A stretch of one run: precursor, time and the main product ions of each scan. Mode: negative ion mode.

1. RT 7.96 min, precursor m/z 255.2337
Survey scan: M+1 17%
# major [above 25% of base peak]
255.2338

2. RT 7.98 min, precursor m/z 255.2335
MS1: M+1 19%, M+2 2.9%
# major [above 25% of base peak]
255.2336
# moderate [5-25%]
255.2194

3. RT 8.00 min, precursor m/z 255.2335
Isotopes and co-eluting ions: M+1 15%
# major [above 25% of base peak]
255.2348

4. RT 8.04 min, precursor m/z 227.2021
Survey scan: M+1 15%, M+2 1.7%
# major [above 25% of base peak]
227.2018
# moderate [5-25%]
188.9392

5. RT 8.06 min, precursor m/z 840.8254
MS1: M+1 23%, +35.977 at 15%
# major [above 25% of base peak]
126.9051

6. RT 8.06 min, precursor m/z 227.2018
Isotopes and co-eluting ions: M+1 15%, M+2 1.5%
# major [above 25% of base peak]
227.2020
# moderate [5-25%]
188.9400

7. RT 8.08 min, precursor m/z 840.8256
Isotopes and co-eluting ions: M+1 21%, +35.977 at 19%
# major [above 25% of base peak]
126.9052

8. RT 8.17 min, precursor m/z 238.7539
# major [above 25% of base peak]
221.0687

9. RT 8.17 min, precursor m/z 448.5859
# major [above 25% of base peak]
236.7577	238.7544	240.7526
# moderate [5-25%]
236.7461	250.7558	252.7551

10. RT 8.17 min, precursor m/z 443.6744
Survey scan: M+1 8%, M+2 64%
# major [above 25% of base peak]
126.9066	175.9176

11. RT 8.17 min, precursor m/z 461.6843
# major [above 25% of base peak]
170.8466	172.8449	174.8403	363.7533

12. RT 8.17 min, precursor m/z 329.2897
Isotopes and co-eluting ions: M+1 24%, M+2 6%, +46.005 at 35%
# major [above 25% of base peak]
329.2886

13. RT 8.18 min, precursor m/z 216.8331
# major [above 25% of base peak]
172.8446
# moderate [5-25%]
174.8409

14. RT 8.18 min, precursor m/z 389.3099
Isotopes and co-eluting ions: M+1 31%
# major [above 25% of base peak]
126.9062

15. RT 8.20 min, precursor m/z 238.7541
# major [above 25% of base peak]
221.0695

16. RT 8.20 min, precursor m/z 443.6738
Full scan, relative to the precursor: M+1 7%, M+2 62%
# major [above 25% of base peak]
281.8231	363.7489	365.1655

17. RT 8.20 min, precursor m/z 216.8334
# major [above 25% of base peak]
172.8447	174.8410

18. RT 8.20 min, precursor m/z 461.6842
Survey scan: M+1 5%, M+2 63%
# major [above 25% of base peak]
170.8448	172.8428	281.8239	363.7470

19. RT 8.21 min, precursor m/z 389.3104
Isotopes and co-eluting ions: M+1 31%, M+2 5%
# major [above 25% of base peak]
327.1800	373.2688

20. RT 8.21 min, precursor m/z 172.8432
# major [above 25% of base peak]
154.9491

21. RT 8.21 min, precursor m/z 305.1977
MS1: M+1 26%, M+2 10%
# major [above 25% of base peak]
219.0898	289.1681	305.1991

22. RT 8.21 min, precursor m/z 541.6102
# major [above 25% of base peak]
126.9050	170.8465	361.7502	363.7492	441.6717	443.6680

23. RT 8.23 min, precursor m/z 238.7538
# major [above 25% of base peak]
221.0671

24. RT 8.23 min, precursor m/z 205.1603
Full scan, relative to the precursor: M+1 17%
# major [above 25% of base peak]
205.1598

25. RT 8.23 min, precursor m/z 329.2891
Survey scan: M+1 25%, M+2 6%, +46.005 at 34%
# major [above 25% of base peak]
329.2878
# moderate [5-25%]
311.2820	313.2577

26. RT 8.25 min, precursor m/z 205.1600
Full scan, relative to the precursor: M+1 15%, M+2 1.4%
# major [above 25% of base peak]
205.1601
# minor [below 5%]
189.1279

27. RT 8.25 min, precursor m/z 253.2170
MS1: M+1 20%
# major [above 25% of base peak]
253.2178

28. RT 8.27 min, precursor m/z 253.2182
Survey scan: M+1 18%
# major [above 25% of base peak]
253.2184

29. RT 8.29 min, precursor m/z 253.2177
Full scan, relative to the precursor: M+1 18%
# major [above 25% of base peak]
253.2181

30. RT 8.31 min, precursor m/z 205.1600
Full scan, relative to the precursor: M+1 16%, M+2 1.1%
# major [above 25% of base peak]
205.1604
# minor [below 5%]
189.1297

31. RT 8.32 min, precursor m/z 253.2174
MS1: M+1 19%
# major [above 25% of base peak]
253.2189
# moderate [5-25%]
126.2231

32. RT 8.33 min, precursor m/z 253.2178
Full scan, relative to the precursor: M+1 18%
# major [above 25% of base peak]
253.2182
# minor [below 5%]
235.2079

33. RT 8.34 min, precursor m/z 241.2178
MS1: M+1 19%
# major [above 25% of base peak]
241.2193
# moderate [5-25%]
118.9433

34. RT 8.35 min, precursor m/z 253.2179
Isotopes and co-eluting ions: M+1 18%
# major [above 25% of base peak]
253.2169
# moderate [5-25%]
235.2061

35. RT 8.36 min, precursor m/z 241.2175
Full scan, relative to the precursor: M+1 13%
# major [above 25% of base peak]
241.2185

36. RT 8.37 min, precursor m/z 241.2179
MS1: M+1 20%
# major [above 25% of base peak]
241.2184
# moderate [5-25%]
223.0665

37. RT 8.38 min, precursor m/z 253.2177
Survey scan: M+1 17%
# major [above 25% of base peak]
253.2180
# moderate [5-25%]
233.1872

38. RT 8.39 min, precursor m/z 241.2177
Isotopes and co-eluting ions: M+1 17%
# major [above 25% of base peak]
241.2185

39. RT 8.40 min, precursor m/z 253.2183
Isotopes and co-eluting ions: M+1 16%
# major [above 25% of base peak]
253.2183

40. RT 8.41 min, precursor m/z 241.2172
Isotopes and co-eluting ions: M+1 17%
# major [above 25% of base peak]
241.2185

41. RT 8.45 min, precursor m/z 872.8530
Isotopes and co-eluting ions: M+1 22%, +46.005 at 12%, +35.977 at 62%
# major [above 25% of base peak]
126.9052

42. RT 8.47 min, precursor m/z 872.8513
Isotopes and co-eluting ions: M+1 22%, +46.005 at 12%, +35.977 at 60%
# major [above 25% of base peak]
126.9054

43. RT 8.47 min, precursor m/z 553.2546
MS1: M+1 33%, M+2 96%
# major [above 25% of base peak]
402.3440

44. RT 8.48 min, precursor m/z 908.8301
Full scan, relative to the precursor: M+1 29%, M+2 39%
# major [above 25% of base peak]
126.9050
# minor [below 5%]
452.5792	454.5877

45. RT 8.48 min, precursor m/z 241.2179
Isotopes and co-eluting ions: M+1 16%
# major [above 25% of base peak]
241.2188

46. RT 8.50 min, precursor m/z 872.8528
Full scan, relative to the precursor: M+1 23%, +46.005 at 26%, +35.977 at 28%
# major [above 25% of base peak]
126.9050
# moderate [5-25%]
241.2177

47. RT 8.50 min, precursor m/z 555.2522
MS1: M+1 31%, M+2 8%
# major [above 25% of base peak]
126.9057	139.0378

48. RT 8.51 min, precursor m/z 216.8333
# major [above 25% of base peak]
172.8435
# moderate [5-25%]
172.9263

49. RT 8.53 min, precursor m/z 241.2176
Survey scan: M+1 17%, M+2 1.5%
# major [above 25% of base peak]
241.2183

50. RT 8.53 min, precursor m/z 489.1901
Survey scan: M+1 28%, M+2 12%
# major [above 25% of base peak]
371.2423	407.2636

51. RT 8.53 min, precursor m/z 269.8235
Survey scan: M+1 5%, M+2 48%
# major [above 25% of base peak]
269.2457

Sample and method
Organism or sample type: Asparagopsis taxiformis
MS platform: Bruker timsTOF
Run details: sampling year: 2022; material: gametophyte thalli; time: Fall; fractiontype: B'
Study: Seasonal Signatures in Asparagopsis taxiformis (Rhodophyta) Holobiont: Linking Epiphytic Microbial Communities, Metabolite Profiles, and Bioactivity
